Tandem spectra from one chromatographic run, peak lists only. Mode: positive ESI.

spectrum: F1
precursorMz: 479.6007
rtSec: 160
peak_mz: [86.0971, 112.0487, 136.0584, 150.0777, 152.0546, 216.0895, 270.1923, 291.0251, 348.0668, 438.1974]
relInt: [198, 239, 333, 272, 1000, 266, 173, 279, 209, 167]

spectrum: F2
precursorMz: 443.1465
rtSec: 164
peak_mz: [86.0657, 110.0695, 125.0650, 136.0681, 194.0790, 194.0980, 232.9497, 233.0665, 234.0706, 266.0765]
relInt: [55, 87, 53, 138, 53, 54, 62, 1000, 141, 57]

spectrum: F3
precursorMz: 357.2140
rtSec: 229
peak_mz: [55.9308, 82.0722, 136.0613, 143.0892, 145.0493, 159.0635, 202.1046, 216.1228, 218.1185, 251.1653]
relInt: [176, 172, 153, 323, 212, 569, 400, 1000, 185, 165]

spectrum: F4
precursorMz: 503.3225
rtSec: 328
peak_mz: [100.0477, 184.9741, 202.1114, 215.9661, 244.1671, 245.1706, 260.1635, 261.1672, 267.0515, 284.1815]
relInt: [98, 101, 101, 119, 1000, 208, 563, 208, 98, 103]

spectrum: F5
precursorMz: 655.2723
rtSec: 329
peak_mz: [122.1191, 250.8034, 307.0051, 411.1669, 454.0647, 474.9763, 479.3013, 570.9381, 596.2452, 655.2747]
relInt: [84, 102, 97, 105, 100, 86, 88, 98, 86, 1000]

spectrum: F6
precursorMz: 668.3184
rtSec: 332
peak_mz: [113.9371, 263.1353, 325.9267, 357.1802, 360.1771, 408.8003, 409.1617, 410.1626, 456.1600, 501.0470]
relInt: [100, 97, 102, 100, 104, 116, 1000, 215, 99, 104]

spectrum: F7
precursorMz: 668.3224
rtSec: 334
peak_mz: [84.0781, 228.8584, 398.4363, 409.1616, 410.1685, 411.1654, 426.2702, 471.9484, 579.1135, 610.7346]
relInt: [164, 130, 126, 1000, 240, 164, 133, 168, 124, 133]

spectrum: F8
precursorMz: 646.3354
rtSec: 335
peak_mz: [174.8793, 214.0305, 242.1490, 260.1620, 261.1642, 279.2299, 337.2710, 391.0384, 408.4060, 489.2709]
relInt: [106, 104, 104, 1000, 271, 111, 109, 118, 107, 104]

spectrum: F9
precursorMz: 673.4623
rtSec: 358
peak_mz: [247.1616, 337.2326, 341.2049, 342.2078, 347.2377, 357.1959, 359.2140, 359.2763, 360.2225, 361.1938]
relInt: [86, 90, 672, 87, 85, 212, 1000, 92, 286, 105]

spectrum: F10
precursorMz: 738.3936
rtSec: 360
peak_mz: [119.0824, 184.0652, 276.8766, 351.2202, 352.2084, 353.2102, 409.1733, 437.1900, 438.2024, 487.2025]
relInt: [109, 125, 132, 97, 1000, 273, 356, 263, 109, 97]

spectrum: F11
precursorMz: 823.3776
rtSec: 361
peak_mz: [163.0056, 409.2835, 433.4995, 437.1942, 437.2885, 438.1956, 439.1984, 493.0998, 576.5281, 677.4032]
relInt: [47, 51, 46, 1000, 64, 283, 119, 52, 43, 46]

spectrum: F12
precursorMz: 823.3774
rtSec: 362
peak_mz: [135.0799, 168.0825, 281.1432, 283.2270, 437.1933, 437.2414, 438.1955, 439.3549, 776.1430, 779.1532]
relInt: [104, 83, 78, 102, 1000, 95, 563, 79, 73, 76]

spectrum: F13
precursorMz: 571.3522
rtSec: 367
peak_mz: [171.0986, 187.0401, 286.1780, 286.2461, 287.1830, 288.1766, 289.1899, 365.0600, 437.1892, 438.1888]
relInt: [47, 50, 1000, 76, 221, 58, 54, 48, 102, 58]

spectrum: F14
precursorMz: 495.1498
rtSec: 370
peak_mz: [184.0726, 211.0716, 264.0261, 290.9507, 295.0818, 311.2589, 367.9566, 437.1906, 438.1911, 439.2069]
relInt: [140, 163, 146, 120, 132, 171, 136, 1000, 596, 130]

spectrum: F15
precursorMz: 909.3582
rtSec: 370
peak_mz: [80.9452, 304.0169, 437.1942, 438.1983, 439.2471, 491.1282, 495.1533, 496.2395, 497.1491, 497.2407]
relInt: [133, 121, 1000, 479, 121, 157, 409, 217, 123, 147]

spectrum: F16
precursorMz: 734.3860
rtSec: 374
peak_mz: [184.0697, 184.0988, 190.0811, 233.1705, 320.1704, 407.6754, 437.1906, 438.1933, 571.1756, 668.6926]
relInt: [433, 90, 90, 85, 111, 86, 1000, 222, 85, 88]

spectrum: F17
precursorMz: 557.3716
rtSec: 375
peak_mz: [162.0509, 270.1830, 271.1860, 272.1977, 273.1956, 284.2013, 288.1924, 289.1973, 292.1657, 496.2391]
relInt: [58, 773, 215, 580, 66, 62, 1000, 202, 68, 61]

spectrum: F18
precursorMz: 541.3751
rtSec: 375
peak_mz: [83.0604, 129.0898, 171.8223, 184.0799, 268.8216, 270.1833, 271.1876, 272.1981, 272.2581, 273.1992]
relInt: [31, 28, 34, 37, 40, 1000, 240, 736, 30, 120]

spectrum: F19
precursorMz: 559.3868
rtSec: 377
peak_mz: [221.1946, 234.8365, 270.1830, 271.1862, 272.1989, 273.2007, 288.1947, 288.2310, 289.1985, 290.1985]
relInt: [29, 28, 851, 235, 1000, 149, 967, 77, 257, 32]

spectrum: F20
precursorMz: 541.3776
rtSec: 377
peak_mz: [121.0034, 266.7267, 270.1841, 271.1860, 272.2002, 273.2042, 288.1935, 373.2298, 433.1105, 517.1938]
relInt: [67, 63, 668, 194, 1000, 141, 132, 59, 59, 59]

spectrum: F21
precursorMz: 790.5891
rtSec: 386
peak_mz: [115.0747, 117.0899, 175.1292, 184.0712, 184.0983, 233.1710, 251.1846, 339.2787, 605.5448, 606.5451]
relInt: [189, 316, 276, 1000, 245, 300, 219, 196, 526, 323]

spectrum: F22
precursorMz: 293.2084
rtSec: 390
peak_mz: [91.0548, 104.0946, 156.0757, 168.0766, 170.9583, 183.0622, 184.0730, 185.0841, 186.0843, 198.0901]
relInt: [117, 117, 122, 144, 109, 157, 1000, 284, 109, 116]

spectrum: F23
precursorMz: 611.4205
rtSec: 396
peak_mz: [167.9717, 218.0011, 244.1235, 284.1812, 297.2047, 298.2163, 299.2175, 314.2083, 315.2094, 491.1986]
relInt: [156, 151, 164, 171, 203, 579, 432, 1000, 181, 149]

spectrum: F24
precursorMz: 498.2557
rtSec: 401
peak_mz: [123.1164, 124.9350, 136.1172, 167.9778, 184.0707, 233.1490, 351.2485, 437.2026, 438.2067, 498.2512]
relInt: [115, 261, 118, 486, 410, 138, 154, 1000, 131, 173]

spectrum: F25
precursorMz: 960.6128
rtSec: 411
peak_mz: [216.0609, 314.2108, 339.2875, 340.2933, 420.2579, 462.2995, 480.3064, 480.3914, 481.3101, 482.3212]
relInt: [83, 120, 499, 105, 82, 265, 1000, 81, 315, 73]

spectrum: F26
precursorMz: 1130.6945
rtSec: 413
peak_mz: [216.0597, 308.2894, 339.2861, 340.2924, 419.2552, 462.2963, 463.3008, 480.3086, 481.3092, 482.3133]
relInt: [30, 21, 196, 44, 21, 196, 55, 1000, 318, 30]

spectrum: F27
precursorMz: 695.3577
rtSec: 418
peak_mz: [177.0119, 184.0702, 219.2095, 251.0512, 251.0870, 315.1324, 406.2480, 525.2278, 526.2291, 695.3591]
relInt: [158, 169, 106, 146, 112, 114, 125, 1000, 361, 296]

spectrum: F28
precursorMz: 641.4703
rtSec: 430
peak_mz: [181.1574, 184.0668, 242.2760, 304.2456, 321.2460, 341.2124, 343.2231, 344.2263, 344.2767, 378.7807]
relInt: [97, 95, 125, 101, 94, 118, 1000, 449, 100, 97]

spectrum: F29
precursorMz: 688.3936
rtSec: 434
peak_mz: [184.0680, 244.0833, 273.1446, 315.1042, 395.2739, 396.2808, 397.2771, 410.9209, 541.3358, 688.3969]
relInt: [289, 200, 230, 722, 905, 278, 245, 200, 304, 1000]

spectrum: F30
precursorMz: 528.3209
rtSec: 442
peak_mz: [187.0533, 211.1284, 212.1287, 357.1871, 358.1874, 358.2315, 381.2604, 382.2585, 465.2330, 528.3195]
relInt: [160, 592, 169, 600, 199, 126, 1000, 418, 112, 610]

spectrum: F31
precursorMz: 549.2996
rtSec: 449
peak_mz: [89.0626, 129.0944, 163.8672, 167.1100, 233.1128, 240.0872, 353.2013, 379.1696, 380.1650, 525.3640]
relInt: [161, 131, 136, 123, 265, 123, 136, 1000, 172, 123]

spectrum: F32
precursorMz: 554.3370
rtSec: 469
peak_mz: [169.0432, 184.0721, 187.0568, 211.1280, 212.1335, 357.1865, 358.1866, 407.2755, 408.2762, 554.3400]
relInt: [390, 119, 153, 1000, 154, 737, 145, 857, 247, 444]

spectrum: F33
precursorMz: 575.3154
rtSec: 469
peak_mz: [89.0587, 123.1140, 230.0899, 233.1094, 258.0485, 275.1259, 379.1684, 380.1732, 383.4686, 479.4009]
relInt: [91, 85, 86, 131, 86, 93, 1000, 371, 83, 80]

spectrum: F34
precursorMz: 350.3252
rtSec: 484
peak_mz: [98.9815, 124.9946, 159.0657, 172.0738, 173.0817, 184.0720, 186.0892, 187.1000, 264.2645, 271.1737]
relInt: [401, 412, 550, 1000, 474, 446, 387, 225, 419, 228]

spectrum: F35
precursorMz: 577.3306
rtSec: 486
peak_mz: [128.0753, 135.1193, 147.0650, 149.0186, 261.1491, 284.2082, 379.1682, 380.1699, 407.2001, 408.2039]
relInt: [121, 119, 125, 225, 146, 121, 1000, 166, 348, 285]

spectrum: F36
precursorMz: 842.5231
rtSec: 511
peak_mz: [184.0718, 185.0723, 242.9074, 497.1202, 577.5087, 659.5888, 781.6051, 782.5581, 783.5673, 840.5290]
relInt: [1000, 132, 68, 65, 76, 81, 76, 122, 160, 98]

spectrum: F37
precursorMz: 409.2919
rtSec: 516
peak_mz: [149.1292, 168.9707, 174.1024, 182.0793, 184.0699, 203.1106, 251.0462, 264.2652, 407.3383, 407.4071]
relInt: [137, 166, 137, 224, 313, 159, 171, 622, 1000, 140]

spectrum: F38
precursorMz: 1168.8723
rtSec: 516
peak_mz: [692.3325, 780.5506, 780.6139, 781.5547, 782.5626, 783.5643, 784.5751, 808.5949, 809.6440, 811.6039]
relInt: [70, 222, 70, 128, 1000, 605, 204, 109, 93, 119]

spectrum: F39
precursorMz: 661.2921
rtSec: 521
peak_mz: [264.2687, 391.1643, 659.2863, 661.2922]
relInt: [27, 32, 1000, 109]

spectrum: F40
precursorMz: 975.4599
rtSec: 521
peak_mz: [336.1859, 337.1010, 340.2878, 637.3040, 638.3067, 639.3083, 654.3282, 655.3314, 659.2847, 660.2853]
relInt: [60, 139, 59, 1000, 593, 193, 175, 66, 822, 213]

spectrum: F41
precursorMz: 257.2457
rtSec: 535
peak_mz: [81.0311, 91.0529, 133.0499, 134.0538, 146.0569, 147.0661, 175.0604, 186.0517, 188.0666, 202.0889]
relInt: [71, 76, 67, 76, 217, 207, 1000, 143, 450, 70]

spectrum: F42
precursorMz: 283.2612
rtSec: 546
peak_mz: [93.0689, 108.0830, 146.0570, 172.0802, 175.0592, 186.0528, 188.0647, 189.0763, 200.0699, 201.0668]
relInt: [154, 122, 351, 128, 272, 1000, 122, 133, 154, 120]

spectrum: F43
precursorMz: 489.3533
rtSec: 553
peak_mz: [159.1178, 211.1249, 211.1421, 212.1334, 243.1989, 301.2113, 302.2168, 303.2130, 378.1927, 487.3530]
relInt: [117, 131, 133, 125, 127, 1000, 285, 127, 137, 137]

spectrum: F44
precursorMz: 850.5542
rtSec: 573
peak_mz: [184.0699, 186.0710, 283.9984, 305.9773, 575.5044, 577.5194, 723.4888, 724.4935, 782.5667, 783.5709]
relInt: [1000, 220, 222, 284, 162, 261, 362, 172, 437, 261]

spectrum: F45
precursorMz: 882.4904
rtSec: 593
peak_mz: [184.0727, 283.0166, 303.9882, 305.9786, 306.9861, 578.5308, 603.5294, 604.5356, 880.4715, 882.4855]
relInt: [312, 207, 173, 1000, 266, 177, 326, 191, 251, 306]

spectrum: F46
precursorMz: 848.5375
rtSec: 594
peak_mz: [184.0719, 551.5099, 598.4808, 599.5051, 605.5356, 722.5431, 780.5587, 781.5462, 782.5688, 783.5812]
relInt: [1000, 149, 174, 188, 169, 141, 186, 273, 426, 217]

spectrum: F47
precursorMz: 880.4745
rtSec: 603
peak_mz: [184.0696, 268.0030, 269.0012, 283.9955, 305.9792, 306.9859, 563.2503, 577.5048, 605.5427, 880.4844]
relInt: [199, 135, 185, 321, 1000, 192, 163, 130, 135, 479]

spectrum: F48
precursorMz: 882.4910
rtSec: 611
peak_mz: [99.0777, 201.0726, 205.1495, 208.0182, 283.0136, 305.9774, 306.9755, 603.5276, 879.7264, 880.4686]
relInt: [132, 106, 98, 91, 180, 1000, 180, 159, 96, 230]

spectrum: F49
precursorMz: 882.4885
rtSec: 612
peak_mz: [303.9829, 305.9796, 306.9795, 320.1214, 323.9922, 536.4958, 577.5135, 603.5296, 880.4825, 882.4828]
relInt: [130, 1000, 358, 132, 133, 152, 137, 167, 328, 284]

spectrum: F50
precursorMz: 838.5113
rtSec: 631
peak_mz: [87.0406, 117.0893, 175.1304, 184.0695, 575.4967, 721.4780, 780.5469, 781.5561, 782.5692, 836.6542]
relInt: [169, 231, 271, 493, 171, 197, 1000, 264, 188, 188]

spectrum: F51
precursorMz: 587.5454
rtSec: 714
peak_mz: [216.0941, 282.2772, 418.2456, 419.2591, 474.3086, 475.3115, 530.3745, 531.3802, 575.5916, 587.5477]
relInt: [137, 145, 194, 313, 479, 149, 231, 315, 151, 1000]

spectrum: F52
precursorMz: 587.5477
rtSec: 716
peak_mz: [138.1004, 249.1283, 291.0864, 297.1344, 418.2523, 474.3077, 474.3788, 476.3119, 532.3938, 587.5449]
relInt: [167, 190, 187, 187, 182, 383, 210, 222, 179, 1000]

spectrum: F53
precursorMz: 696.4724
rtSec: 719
peak_mz: [149.0916, 363.1720, 455.1984, 511.2550, 512.2628, 567.3215, 568.3256, 623.3851, 624.3912, 645.3743]
relInt: [273, 267, 194, 453, 271, 1000, 388, 931, 588, 306]

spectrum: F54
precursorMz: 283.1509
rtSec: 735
peak_mz: [146.0578, 160.0876, 174.0527, 175.0610, 186.0528, 188.0692, 189.0743, 200.0743, 202.0878, 267.1074]
relInt: [370, 114, 205, 387, 1000, 242, 194, 107, 135, 99]

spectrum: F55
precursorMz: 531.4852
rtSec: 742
peak_mz: [87.0418, 149.0581, 158.9640, 190.1083, 191.0166, 281.2981, 308.2180, 486.3463, 528.5506, 531.4824]
relInt: [113, 99, 124, 136, 101, 99, 110, 113, 183, 1000]

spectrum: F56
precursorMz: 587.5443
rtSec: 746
peak_mz: [117.0879, 124.0816, 189.1085, 260.1499, 275.1380, 285.2671, 453.2115, 584.6106, 585.5988, 587.5436]
relInt: [202, 137, 185, 157, 148, 134, 148, 179, 210, 1000]

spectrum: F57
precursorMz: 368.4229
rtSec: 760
peak_mz: [94.0669, 134.9989, 175.0605, 175.1315, 179.1026, 184.8899, 324.3238, 325.3322, 326.3243, 368.4218]
relInt: [155, 135, 162, 126, 108, 160, 196, 157, 101, 1000]

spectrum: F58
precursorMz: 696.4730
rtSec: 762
peak_mz: [87.0421, 89.0586, 109.1084, 145.0897, 311.2860, 490.9688, 560.4978, 561.5042, 693.6145, 694.6185]
relInt: [131, 149, 137, 118, 135, 122, 1000, 673, 153, 237]

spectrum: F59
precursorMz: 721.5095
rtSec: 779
peak_mz: [98.1030, 151.0070, 181.1234, 184.0709, 323.2882, 496.2677, 577.5185, 578.5191, 685.4419, 721.5167]
relInt: [66, 69, 88, 258, 70, 117, 68, 179, 1000, 73]

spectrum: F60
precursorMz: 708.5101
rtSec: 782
peak_mz: [495.2640, 496.2671, 551.3262, 552.3295, 607.3873, 607.4642, 608.3924, 609.3982, 663.4529, 664.4548]
relInt: [560, 233, 809, 347, 942, 139, 565, 227, 1000, 353]

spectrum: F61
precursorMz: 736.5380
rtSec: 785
peak_mz: [120.9681, 145.0825, 164.0046, 184.0712, 495.2729, 556.9958, 597.4918, 678.4264, 733.6414, 734.5648]
relInt: [125, 126, 150, 1000, 130, 119, 137, 117, 126, 253]

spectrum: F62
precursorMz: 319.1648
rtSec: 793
peak_mz: [107.0569, 175.0610, 201.0857, 213.1113, 213.1562, 214.1175, 238.1042, 260.1662, 278.1376, 319.1635]
relInt: [167, 114, 107, 366, 125, 124, 157, 171, 164, 1000]

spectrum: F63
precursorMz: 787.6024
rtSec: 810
peak_mz: [184.0708, 185.0710, 202.1056, 293.2029, 317.0299, 344.0921, 414.8187, 451.8812, 514.8590, 713.0960]
relInt: [1000, 113, 107, 115, 116, 122, 107, 109, 111, 115]

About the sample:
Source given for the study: Homo sapiens
Instrument: maXis
Preparation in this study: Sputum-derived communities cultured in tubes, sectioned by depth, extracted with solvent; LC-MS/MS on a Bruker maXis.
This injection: material: sputum culture section
Data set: 3D WinCF Tubes
MassIVE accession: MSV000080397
